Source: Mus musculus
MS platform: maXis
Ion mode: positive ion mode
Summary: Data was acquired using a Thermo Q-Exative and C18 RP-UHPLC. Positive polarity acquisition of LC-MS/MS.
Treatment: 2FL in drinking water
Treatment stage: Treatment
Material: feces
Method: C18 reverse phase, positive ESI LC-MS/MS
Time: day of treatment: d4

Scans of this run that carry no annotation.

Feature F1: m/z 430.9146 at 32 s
116.0717  18
149.0317  20
188.0686  16
197.0627  16
234.1134  23
235.0874  19
240.0588  19
242.1029  41
265.0800  100
280.1228  17

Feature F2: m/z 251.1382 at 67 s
105.0710  8
120.0795  9
149.1146  6
162.0522  7
174.9857  9
198.9300  34
205.1311  7
216.9393  29
234.9510  100
235.9499  10

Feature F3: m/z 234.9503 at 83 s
116.0454  22
139.0416  25
162.0549  18
178.0497  20
192.0435  19
198.9285  27
200.9265  24
202.0819  21
216.9402  44
234.9513  100

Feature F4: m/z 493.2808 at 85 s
112.1121  24
155.1193  30
162.0559  24
229.2051  35
237.0906  27
265.0844  33
282.0316  24
291.0690  27
476.2514  24
493.2789  100

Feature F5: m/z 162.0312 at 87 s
89.0377  36
91.0531  19
115.0404  23
116.0491  100
117.0546  26
133.0536  23
134.0584  25
143.0353  67
144.0450  71
146.0596  24

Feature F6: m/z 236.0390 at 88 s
161.0473  34
162.0558  100
184.0063  25
187.0091  18
200.0043  36
202.0177  20
210.0486  20
218.0146  28
220.0270  24
224.0255  23

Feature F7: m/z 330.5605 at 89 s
162.0551  100
202.0179  21
208.0595  22
220.0287  12
236.0222  14
238.0384  17
246.0076  23
254.0343  16
264.0180  27
282.0288  38

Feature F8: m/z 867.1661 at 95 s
246.0084  4
264.0186  4
282.0281  11
283.0291  2
453.0601  100
454.0639  18
455.0621  6
471.0706  29
472.0739  7
473.0717  3

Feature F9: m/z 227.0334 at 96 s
116.0494  26
134.0594  16
144.0447  37
162.0545  100
172.0067  15
184.0082  14
202.0178  27
206.0094  14
218.0109  14
220.0282  16

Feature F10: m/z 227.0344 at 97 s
116.0489  34
144.0443  44
162.0551  100
163.0580  16
184.0063  23
202.0179  26
206.0122  17
210.0423  24
220.0275  28
224.0206  15

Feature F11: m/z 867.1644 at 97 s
246.0056  4
264.0186  7
282.0285  5
283.0319  2
300.0397  2
453.0605  100
454.0630  27
455.0623  5
471.0698  33
472.0755  5

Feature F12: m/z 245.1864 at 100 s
116.0502  18
144.0455  20
162.0547  100
163.0591  13
174.0234  12
202.0173  20
220.0273  21
224.0213  16
236.0219  17
238.0390  13

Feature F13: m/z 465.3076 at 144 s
100.0746  100
110.0731  28
130.0877  53
171.1497  59
172.1549  27
201.1638  41
215.0442  28
220.1341  35
303.1199  28
465.3014  76

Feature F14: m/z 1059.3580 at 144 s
136.0410  19
164.0471  20
181.0591  36
199.0744  25
298.1057  22
316.1160  50
515.2024  100
516.1969  17
527.1727  38
545.1856  22

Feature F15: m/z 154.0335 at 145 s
118.0640  7
128.0484  100
129.0509  7
130.0392  7
130.0620  9
132.0423  5
134.9476  5
145.0495  6
146.0596  45
147.0677  10

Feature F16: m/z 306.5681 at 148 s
128.0486  31
146.0600  100
184.0058  26
192.0660  35
202.0184  29
220.0275  34
230.0141  25
238.0395  31
248.0214  44
266.0342  36

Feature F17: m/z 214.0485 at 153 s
116.0479  39
123.0769  17
130.0661  20
144.0434  51
146.0594  38
162.0551  100
184.0088  52
185.0098  21
202.0158  45
204.0347  33

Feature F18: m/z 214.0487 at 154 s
116.0501  17
128.0508  24
132.0432  16
144.0430  22
146.0607  21
162.0566  78
184.0067  50
192.0341  16
202.0161  100
203.0150  19

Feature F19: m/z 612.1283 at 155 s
230.0105  29
246.0946  9
248.0234  44
257.0290  10
266.0335  72
284.0468  13
421.0703  100
422.0725  17
439.0833  30
440.0846  10

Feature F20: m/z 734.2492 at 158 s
136.0393  38
140.0459  47
165.0768  32
181.0604  76
199.0752  29
206.0571  61
298.1058  76
310.0775  29
316.1153  100
515.2023  85

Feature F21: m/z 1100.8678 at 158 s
181.0622  50
199.0717  29
206.0597  27
298.1044  51
310.0771  42
316.1148  100
343.1119  26
515.2000  85
516.1984  28
718.2847  25

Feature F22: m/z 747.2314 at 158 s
126.0551  48
129.0541  31
139.0492  41
181.0621  100
199.0732  50
262.0787  27
298.1040  29
300.1138  26
310.0855  27
553.1455  33

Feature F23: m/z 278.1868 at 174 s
91.0537  44
105.0700  40
107.0484  40
117.0692  92
120.0799  85
191.0865  100
203.0855  74
205.1003  63
218.1108  81
233.1305  55

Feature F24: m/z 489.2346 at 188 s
125.0833  24
157.1318  32
167.0731  28
177.0534  43
215.0814  43
269.0333  29
287.0420  32
297.1133  25
346.1241  28
489.2339  100

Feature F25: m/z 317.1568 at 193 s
107.0452  17
120.0792  13
158.1159  14
185.0930  14
188.0503  14
223.0753  13
225.0461  14
245.1360  100
259.1421  17
317.1574  65

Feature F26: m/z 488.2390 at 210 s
108.0430  15
120.0794  11
122.0589  23
126.0549  17
138.0546  39
166.0500  100
167.0543  12
251.1389  8
295.1642  14
488.2369  25

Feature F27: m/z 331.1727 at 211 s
107.0836  4
120.0817  4
144.0873  3
146.0580  4
201.1090  4
247.0723  6
259.1512  100
260.1550  12
329.1906  4
331.1703  62

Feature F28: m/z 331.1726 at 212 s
129.0722  5
138.0883  4
181.0989  4
185.1364  5
201.1095  5
219.0788  4
259.1520  100
260.1545  11
273.1628  7
331.1718  82

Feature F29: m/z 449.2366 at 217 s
84.0803  6
177.0561  6
180.1024  8
218.0416  5
300.0923  5
327.1181  6
327.1508  6
377.2148  100
378.2183  15
449.2361  65

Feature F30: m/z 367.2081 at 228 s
107.0836  26
117.0716  51
129.0728  31
131.0862  28
145.1043  32
211.1238  25
271.2096  29
327.1728  27
365.1897  24
367.2076  100

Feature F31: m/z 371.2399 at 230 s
131.0872  24
137.0609  27
151.1190  18
161.0570  23
163.1078  19
171.1172  18
247.9310  21
255.1721  19
369.2232  38
371.2384  100

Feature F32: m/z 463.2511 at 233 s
104.0531  4
110.0713  4
120.0814  3
133.0317  9
150.0568  7
156.0747  6
391.2300  100
392.2324  22
461.2976  17
463.2505  85

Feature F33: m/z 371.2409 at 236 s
109.0636  11
119.0835  11
131.0841  16
143.0870  13
145.1003  14
209.0538  12
227.1456  12
243.0350  13
369.2247  95
371.2388  100

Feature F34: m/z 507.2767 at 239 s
120.0820  11
168.1003  6
184.0948  5
187.1431  6
228.0923  6
251.1405  6
435.2562  83
436.2562  16
505.3128  7
507.2770  100

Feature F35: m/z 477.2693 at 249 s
164.0716  4
211.0674  5
247.0844  5
351.1847  8
352.1869  6
369.1926  7
405.2467  93
406.2513  20
435.1491  4
477.2683  100

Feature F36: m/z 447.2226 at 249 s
135.1150  10
156.0740  7
317.1950  15
369.0624  8
375.2009  100
376.2030  24
387.0754  9
389.2181  6
445.2516  8
447.2224  56

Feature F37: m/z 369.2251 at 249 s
203.0014  38
223.0274  33
241.0382  50
277.1050  33
327.0542  42
345.0693  28
351.0521  41
351.2112  39
367.2097  92
369.2263  100

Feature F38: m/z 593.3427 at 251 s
343.1717  100
344.1778  68
345.1816  13
466.2402  5
467.2459  4
468.2557  9
469.2623  6
470.2699  6
591.3259  10
593.3411  16

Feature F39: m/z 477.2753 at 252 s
119.0868  9
120.0800  9
166.0888  8
351.1883  9
405.2517  89
406.2530  30
407.2542  10
419.2684  8
475.2841  26
477.2769  100

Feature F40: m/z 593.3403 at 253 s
343.1703  100
344.1767  76
345.1820  21
466.2383  4
467.2461  4
468.2538  13
469.2613  10
470.2702  13
591.3240  9
593.3390  19

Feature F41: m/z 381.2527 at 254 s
103.0760  38
105.0357  39
119.0866  30
131.0721  100
147.1207  39
177.0580  31
185.1338  33
207.1185  35
379.1717  36
379.2487  33

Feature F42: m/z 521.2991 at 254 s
167.0752  4
243.0941  7
244.0967  4
351.1874  5
378.1579  9
449.2776  66
450.2810  14
451.2770  4
519.3260  5
521.3003  100

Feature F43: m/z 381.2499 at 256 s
107.0858  38
121.1002  25
131.0720  100
137.0614  23
159.0854  21
173.0948  22
177.0518  25
185.0971  27
195.1185  22
379.2464  20

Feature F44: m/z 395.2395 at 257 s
93.0677  17
100.0490  11
131.0690  19
145.0245  11
145.1026  16
234.1147  12
293.2080  15
344.2568  13
377.2289  23
395.2398  100

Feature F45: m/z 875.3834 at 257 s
115.0842  5
136.0728  6
177.0519  6
221.0754  5
267.1726  5
393.1870  5
447.2643  5
571.1956  5
873.3550  8
875.3790  100

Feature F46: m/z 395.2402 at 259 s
147.0801  13
147.1169  14
149.1363  13
175.1087  14
175.1458  16
261.1834  17
342.2429  15
377.2282  17
393.2233  15
395.2390  100

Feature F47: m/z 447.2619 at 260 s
134.0249  5
140.1062  4
156.0784  5
199.1099  4
287.1600  6
375.2345  100
376.2376  18
377.2414  4
445.2574  10
447.2564  100

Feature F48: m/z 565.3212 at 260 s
137.0593  21
177.0560  18
216.1369  11
259.1661  11
309.1975  10
312.2070  13
493.3011  42
547.3589  11
563.3514  42
565.3215  100

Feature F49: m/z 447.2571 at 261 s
137.0588  3
140.1066  2
177.0537  3
177.1241  2
253.1966  3
375.2347  100
376.2376  24
377.2375  3
445.2555  4
447.2564  77

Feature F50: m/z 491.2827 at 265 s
119.0838  2
149.0944  3
197.1340  3
351.1818  4
369.1924  8
419.2613  100
420.2637  27
421.2698  4
459.1580  2
491.2819  87

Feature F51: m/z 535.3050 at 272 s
142.9370  3
369.1880  3
405.2374  3
463.2853  46
464.2880  14
483.2628  3
532.2004  5
532.3318  4
533.3411  12
535.3065  100

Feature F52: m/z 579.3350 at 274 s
110.0720  3
180.1073  6
188.0749  3
219.0653  3
247.0742  3
256.0485  3
507.3133  43
508.3131  8
521.3298  6
579.3337  100

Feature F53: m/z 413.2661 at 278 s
107.0477  17
107.0880  22
137.0608  17
147.1137  30
161.1343  19
268.1476  16
335.2099  17
350.2336  18
411.2338  30
413.2648  100

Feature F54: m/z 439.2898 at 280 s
103.0738  23
131.0699  100
137.0599  63
177.0569  28
247.1196  12
250.1480  12
267.1714  12
308.0668  26
351.0845  15
437.2180  14

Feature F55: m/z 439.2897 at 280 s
103.0767  24
131.0692  100
137.0588  52
145.0281  27
177.0528  56
267.2018  17
307.0920  23
308.0670  25
351.0838  28
437.1517  16

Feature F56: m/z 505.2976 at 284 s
159.1206  2
179.1058  2
355.2605  4
433.2765  75
434.2801  16
435.2821  2
487.3092  2
503.2949  2
503.3275  5
505.2982  100

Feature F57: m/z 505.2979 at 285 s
133.1003  3
159.1162  4
227.1827  3
433.2774  73
434.2799  20
435.2809  4
447.2898  5
503.3075  5
503.3340  6
505.2984  100

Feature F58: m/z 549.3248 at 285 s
137.0602  3
177.0549  2
419.2604  2
477.3032  57
477.3712  2
478.3053  15
506.3112  2
529.3012  2
547.3550  13
549.3245  100

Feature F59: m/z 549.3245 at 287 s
120.0807  2
184.0782  2
355.2608  3
477.3020  43
478.3079  10
479.3035  2
546.3414  2
547.2759  3
547.3662  12
549.3242  100

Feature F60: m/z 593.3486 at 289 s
299.1378  7
343.1657  9
344.1733  9
345.1746  6
466.2310  13
470.2618  4
521.3307  38
522.3325  12
591.3149  8
593.3494  100

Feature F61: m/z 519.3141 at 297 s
197.1122  3
215.1186  3
310.1814  2
328.2007  2
389.2505  2
447.2936  83
448.2968  22
449.2983  3
517.3484  5
519.3140  100

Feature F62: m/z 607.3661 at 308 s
277.2200  9
451.2479  7
469.2578  12
487.2715  27
488.2756  11
535.3464  26
549.3600  7
567.2289  20
585.2469  8
607.3658  100

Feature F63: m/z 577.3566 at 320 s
142.9379  1
289.1914  1
317.1874  1
331.2078  1
447.2917  1
505.3353  43
506.3383  12
507.3389  3
577.3563  100

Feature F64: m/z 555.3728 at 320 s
95.0888  10
103.0743  14
131.0706  100
213.1588  13
225.1591  12
277.0876  32
278.0861  10
357.2733  11
455.3153  56
456.3137  23

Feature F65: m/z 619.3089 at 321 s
230.0408  37
455.9831  31
475.9956  50
477.9873  33
522.2586  28
540.0055  83
549.3630  100
550.3668  35
558.0206  30
619.3090  77

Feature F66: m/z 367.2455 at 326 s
99.0783  9
159.1149  8
172.1172  8
189.1285  7
228.0954  7
308.2605  8
334.3035  14
365.2300  13
365.2724  14
367.2432  100

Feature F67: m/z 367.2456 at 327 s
82.9851  12
133.1022  11
137.1307  9
161.1347  11
221.0797  10
319.1662  9
334.3073  14
365.2350  11
365.2613  16
367.2443  100

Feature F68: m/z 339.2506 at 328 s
143.0819  15
180.1016  13
220.0257  14
245.0660  15
246.0046  19
264.0154  29
282.0293  31
289.1565  14
297.1447  16
339.2507  100

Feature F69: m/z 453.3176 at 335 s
107.0847  20
199.1478  14
230.1336  11
413.2649  32
414.2679  14
415.2770  12
429.2328  11
431.2680  11
447.2391  21
453.3165  100

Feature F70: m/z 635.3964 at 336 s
246.0364  9
247.0414  3
325.2350  4
335.2221  2
337.2347  9
413.2657  3
563.3774  32
564.3794  9
565.3817  2
635.3967  100

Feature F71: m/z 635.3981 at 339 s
246.0379  1
325.2294  1
563.3770  25
564.3796  7
565.3821  2
635.3983  100

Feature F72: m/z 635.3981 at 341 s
325.2301  1
331.2116  1
333.1987  1
337.2359  1
357.2772  1
413.2631  1
563.3766  30
564.3791  9
565.3812  2
635.3980  100

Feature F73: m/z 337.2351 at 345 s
105.0684  13
135.1169  17
137.0633  11
153.9254  12
159.1187  23
184.0753  11
265.1351  11
306.0970  12
335.2163  37
337.2340  100

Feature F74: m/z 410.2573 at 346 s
145.1039  60
159.1186  78
161.1329  100
213.1637  64
309.2560  92
325.2528  62
326.2562  59
337.2556  60
355.2624  71
356.2690  85

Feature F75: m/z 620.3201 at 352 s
230.0429  100
231.0462  14
331.9550  4
413.2660  20
413.9783  4
414.2696  8
475.9913  4
540.0055  12
558.0190  5
620.3179  63

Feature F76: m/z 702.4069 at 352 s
116.0685  6
158.1178  5
174.0898  4
229.1529  6
287.1737  14
333.1811  100
334.1852  22
335.1900  4
361.1740  5
474.2584  7

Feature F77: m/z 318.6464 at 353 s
184.0082  20
202.0176  30
206.0130  20
210.0440  18
220.0284  42
224.0231  28
238.0397  36
246.0085  53
264.0182  70
282.0287  100

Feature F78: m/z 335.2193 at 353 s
120.0917  14
137.0214  15
148.0872  15
152.0616  15
165.1017  16
177.0873  17
227.1771  21
229.0800  16
238.0395  17
335.2189  100

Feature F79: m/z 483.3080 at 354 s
149.0968  8
169.0950  6
189.1293  7
282.0276  8
333.2352  11
335.1875  9
353.2018  6
465.3004  7
481.2903  9
483.3077  100

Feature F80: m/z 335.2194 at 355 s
123.0801  22
143.0837  22
151.0743  44
152.0811  19
171.1210  17
205.0475  16
217.0839  17
229.1987  17
308.9097  24
335.2184  100

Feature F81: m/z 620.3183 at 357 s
230.0430  100
231.0472  17
393.9682  16
413.2652  33
413.9767  20
455.9901  11
477.9880  18
540.0062  45
558.0154  13
620.3198  57

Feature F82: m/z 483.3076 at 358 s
147.1187  10
149.0982  15
187.0732  9
282.0230  7
335.1821  12
339.1839  7
369.1924  9
465.3005  10
481.2910  13
483.3073  100

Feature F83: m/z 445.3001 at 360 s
105.0690  6
119.0840  6
135.1149  7
149.0936  7
155.0867  7
191.1059  13
235.1075  7
351.2650  6
443.2754  6
445.3015  100

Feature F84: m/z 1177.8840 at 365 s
339.2685  7
355.2623  3
357.2799  100
358.2825  24
359.2864  3
373.2742  4
375.2889  17
376.2936  3
785.5916  8
786.5947  4

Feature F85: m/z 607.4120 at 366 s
355.2634  17
357.2790  100
358.2833  27
410.2580  23
429.2313  29
431.2459  14
447.2411  70
448.2436  20
449.2551  22
465.2535  14

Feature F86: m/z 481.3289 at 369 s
191.1029  5
306.2794  4
313.2134  5
341.2066  6
397.2691  14
435.2473  6
437.2649  8
438.2617  4
463.3158  4
481.3329  100

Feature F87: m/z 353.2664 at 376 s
91.0550  29
107.0842  44
119.0875  40
133.0994  39
147.1140  28
155.0858  21
159.1189  22
211.1458  25
337.2487  32
353.2653  100

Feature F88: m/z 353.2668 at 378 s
107.0852  27
109.1017  29
119.0839  31
121.1010  34
159.1177  21
173.1327  22
197.1320  20
319.2403  30
337.2525  19
353.2662  100

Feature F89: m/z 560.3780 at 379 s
317.1828  8
349.1767  8
354.6752  8
473.2005  9
473.2934  9
491.3048  13
527.3304  9
557.3024  11
558.4044  9
560.3787  100

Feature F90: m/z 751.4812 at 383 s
146.1077  3
184.0715  3
255.1195  3
437.2209  3
445.2802  3
677.4494  4
679.4631  8
680.4651  5
749.4654  16
751.4811  100

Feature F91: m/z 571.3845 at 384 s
148.0025  24
168.1749  53
187.1466  19
202.1588  100
203.1615  35
250.1800  37
315.2416  99
316.2477  37
343.2413  44
534.3275  24

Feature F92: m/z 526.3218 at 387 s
117.0920  6
131.0694  5
159.1209  5
230.1165  6
403.2370  5
490.3094  40
490.8138  20
491.3149  7
507.2617  9
526.3218  100

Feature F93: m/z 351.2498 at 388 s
86.0978  7
105.0690  7
178.9040  7
226.1243  7
239.0721  8
252.9207  7
329.2051  9
333.1640  7
349.2332  11
351.2507  100

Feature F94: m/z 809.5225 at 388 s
191.1437  1
335.2131  2
351.2500  1
352.2537  1
357.2744  1
481.3322  1
737.5011  8
738.5137  3
806.4945  1
809.5237  100

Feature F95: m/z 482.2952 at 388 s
201.0976  10
308.2935  13
371.2306  12
385.2247  14
446.2871  30
446.7853  19
447.2911  11
463.2818  13
479.2778  10
482.2956  100

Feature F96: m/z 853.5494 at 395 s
104.1093  5
151.1704  2
353.2000  4
354.1808  2
427.2842  3
501.2294  4
552.9234  2
557.1807  2
659.2475  2
853.5498  100

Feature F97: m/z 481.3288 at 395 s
81.0711  8
128.0713  7
165.0906  7
191.1012  7
341.2091  7
397.2726  13
398.2851  9
475.2148  6
479.3069  14
481.3289  100

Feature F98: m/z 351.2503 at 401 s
93.0687  17
123.0465  23
133.1031  14
149.1316  14
161.1282  14
195.0711  16
333.1508  16
335.1684  19
349.2316  26
351.2502  100

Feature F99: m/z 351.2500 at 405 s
105.0690  24
184.1064  17
241.0782  18
255.0949  22
278.1086  19
285.1611  15
333.1527  22
335.1906  26
349.2359  15
351.2494  100

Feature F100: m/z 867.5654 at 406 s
425.2633  2
427.2849  1
464.3425  2
465.2974  2
466.2942  1
795.5458  3
796.5444  2
797.5419  1
864.4506  1
867.5651  100

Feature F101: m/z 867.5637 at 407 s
425.2657  2
427.2758  1
464.3097  1
465.2993  1
467.2848  1
502.2098  1
575.2892  1
795.5466  4
796.5497  2
867.5639  100

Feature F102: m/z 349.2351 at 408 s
95.0848  13
123.0794  9
149.1322  13
161.0525  9
169.0122  11
186.0848  8
212.9099  9
215.1784  9
337.2170  9
349.2351  100

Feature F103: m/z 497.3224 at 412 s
124.0407  5
145.0690  3
151.0788  3
173.1333  4
184.0718  7
327.1877  4
329.2435  3
347.2563  4
495.3028  8
497.3229  100

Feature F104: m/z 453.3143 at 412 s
115.0368  100
135.1145  61
136.1199  44
200.1382  50
233.1491  49
317.2522  82
319.1935  55
337.2041  100
361.2724  47
451.2736  56

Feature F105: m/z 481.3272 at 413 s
177.0882  8
184.0698  7
187.1438  7
224.0890  7
230.1205  7
231.0684  6
231.1349  6
241.2099  6
287.1418  6
481.3276  100

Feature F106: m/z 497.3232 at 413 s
104.1053  8
163.1482  7
165.0888  6
213.1187  5
369.2023  6
378.2320  6
427.2776  9
495.3053  9
495.3509  5
497.3235  100

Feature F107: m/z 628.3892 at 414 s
123.1161  9
131.0708  10
317.2090  21
335.1245  10
349.2374  13
351.1853  20
369.1965  23
592.3799  52
592.8793  38
628.3912  100

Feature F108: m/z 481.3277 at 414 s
81.0730  4
133.1008  6
149.0957  6
256.1397  4
285.1108  4
310.2341  4
317.2440  5
397.2700  5
445.2755  5
481.3270  100

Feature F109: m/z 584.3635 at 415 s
131.0717  8
214.0486  4
335.1263  5
355.2645  5
365.2163  5
548.3525  64
548.8547  36
549.3539  16
549.8621  8
584.3641  100

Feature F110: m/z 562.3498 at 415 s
146.0577  4
328.1860  4
329.2478  4
353.2457  4
355.2555  5
526.3401  51
526.8405  27
527.3420  15
527.8403  5
562.3496  100

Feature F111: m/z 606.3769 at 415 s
131.0684  7
177.1136  6
328.2314  8
329.2469  7
335.1257  6
570.3639  48
570.8684  21
571.3643  9
571.8781  6
606.3765  100

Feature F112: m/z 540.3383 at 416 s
99.0783  5
131.0682  6
213.1651  4
301.1316  4
475.8046  5
504.3265  50
504.8289  18
505.3265  5
505.8299  4
540.3361  100

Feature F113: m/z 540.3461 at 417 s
131.0722  6
333.1796  6
383.2648  6
429.3139  8
504.3328  49
504.3856  6
504.8375  29
505.3380  10
505.8343  6
540.3440  100

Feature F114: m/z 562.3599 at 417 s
146.0641  4
160.1252  4
271.2125  4
342.8671  4
429.3047  9
526.3484  52
526.8525  19
527.3455  9
533.8569  4
562.3575  100

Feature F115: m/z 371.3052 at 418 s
107.0880  69
109.1031  71
133.1055  86
135.1204  100
147.1197  94
159.1220  71
161.1367  99
187.1526  72
215.1861  73
371.3022  96

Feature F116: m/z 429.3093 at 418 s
95.0892  2
109.1018  2
121.1021  2
135.1192  4
137.1360  2
145.1064  2
149.1011  3
396.2349  2
413.2476  2
429.3084  100

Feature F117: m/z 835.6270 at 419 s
177.0920  1
371.3035  1
427.2879  2
427.3556  1
429.3089  100
430.3116  26
431.3169  4
447.3196  12
448.3233  5
559.2762  1

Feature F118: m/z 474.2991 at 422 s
149.1364  5
153.1273  5
165.0932  7
201.0985  5
416.2539  5
430.2938  6
438.2869  49
438.7847  21
439.2881  19
474.2980  100
